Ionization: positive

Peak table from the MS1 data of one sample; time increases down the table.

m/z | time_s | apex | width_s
546.694 | 1089 | 2.2e1 | 9
404.778 | 1089 | 1.9e1 | 10
101.015 | 1089 | 1.5e1 | 9
224.005 | 1089 | 1.3e1 | 15
446.784 | 1090 | 2.6e1 | 16
444.790 | 1090 | 2.6e1 | 8
399.774 | 1091 | 1.3e1 | 7
380.859 | 1092 | 2.2e1 | 7
185.999 | 1092 | 1.9e1 | 5
747.598 | 1092 | 9.1e0 | 7
143.000 | 1093 | 1.7e1 | 9
626.640 | 1093 | 1.2e1 | 7
662.627 | 1093 | 9.1e0 | 7
135.980 | 1094 | 9.9e0 | 14
744.566 | 1094 | 6.1e0 | 11
448.784 | 1095 | 1.8e1 | 7
293.836 | 1095 | 1.0e1 | 6
382.860 | 1096 | 1.9e1 | 15
289.840 | 1096 | 1.3e1 | 9
445.778 | 1098 | 1.4e1 | 6
124.965 | 1098 | 1.1e1 | 20
378.862 | 1098 | 1.0e1 | 12
341.835 | 1099 | 1.0e1 | 11
376.866 | 1099 | 5.7e0 | 8
383.864 | 1100 | 2.1e1 | 17
403.763 | 1100 | 1.7e1 | 11
185.995 | 1100 | 1.5e1 | 15
147.956 | 1100 | 1.1e1 | 10
131.981 | 1100 | 7.1e0 | 6
385.865 | 1101 | 1.2e1 | 9
340.838 | 1101 | 6.1e0 | 8
248.878 | 1102 | 1.1e1 | 10
149.959 | 1102 | 7.1e0 | 14
278.910 | 1103 | 7.1e0 | 11
347.929 | 1103 | 4.1e0 | 6
441.786 | 1104 | 1.9e1 | 9
125.972 | 1104 | 1.8e1 | 9
444.799 | 1104 | 1.2e1 | 9
337.844 | 1104 | 9.1e0 | 7
304.873 | 1105 | 2.7e1 | 9
259.863 | 1105 | 1.7e1 | 7
542.685 | 1105 | 7.1e0 | 10
343.842 | 1105 | 6.1e0 | 13
288.839 | 1106 | 9.1e0 | 9
275.899 | 1106 | 7.5e0 | 7
147.961 | 1107 | 2.2e1 | 20
297.098 | 1107 | 2.2e1 | 7
386.858 | 1107 | 1.8e1 | 7
402.767 | 1107 | 1.0e1 | 11
300.872 | 1108 | 2.1e1 | 7
399.769 | 1108 | 1.1e1 | 7
330.862 | 1108 | 1.0e1 | 12
109.976 | 1108 | 8.7e0 | 9
447.795 | 1109 | 1.9e1 | 13
221.100 | 1109 | 9.1e0 | 8
135.954 | 1110 | 1.6e1 | 12
139.970 | 1110 | 1.4e1 | 7
397.766 | 1111 | 8.2e0 | 8
555.697 | 1112 | 6.1e0 | 7
109.968 | 1112 | 5.1e0 | 9
185.999 | 1113 | 2.1e1 | 19
156.978 | 1113 | 1.2e1 | 8
195.926 | 1114 | 1.1e1 | 13
401.776 | 1115 | 1.4e1 | 9
301.873 | 1115 | 1.4e1 | 8
248.871 | 1115 | 3.7e0 | 9
255.869 | 1116 | 7.1e0 | 9
280.911 | 1116 | 3.0e0 | 5
382.867 | 1118 | 1.5e1 | 7
298.874 | 1119 | 2.3e1 | 7
140.961 | 1119 | 2.0e1 | 40
103.968 | 1119 | 1.2e1 | 13
179.000 | 1119 | 8.1e0 | 15
524.738 | 1120 | 8.1e0 | 6
116.959 | 1120 | 6.0e0 | 11
128.037 | 1120 | 4.1e0 | 8
302.871 | 1121 | 1.5e1 | 4
379.875 | 1121 | 1.1e1 | 6
431.761 | 1121 | 8.1e0 | 9
124.963 | 1121 | 7.7e0 | 18
553.678 | 1121 | 7.1e0 | 5
381.864 | 1121 | 7.1e0 | 7
334.856 | 1121 | 7.1e0 | 4
144.971 | 1122 | 1.4e1 | 10
135.950 | 1122 | 1.1e1 | 6
391.315 | 1122 | 4.1e0 | 8
195.922 | 1123 | 1.1e1 | 11
108.967 | 1124 | 1.0e1 | 11
102.967 | 1124 | 7.8e0 | 15
640.634 | 1124 | 4.1e0 | 9
161.979 | 1125 | 1.2e1 | 30
297.096 | 1126 | 2.7e1 | 16
146.965 | 1126 | 2.0e1 | 8
138.979 | 1126 | 1.3e1 | 18
828.506 | 1126 | 6.1e0 | 12
137.975 | 1127 | 1.9e1 | 10
260.896 | 1127 | 1.1e1 | 7
409.770 | 1127 | 1.1e1 | 13
431.765 | 1127 | 9.1e0 | 10
109.974 | 1127 | 8.1e0 | 15
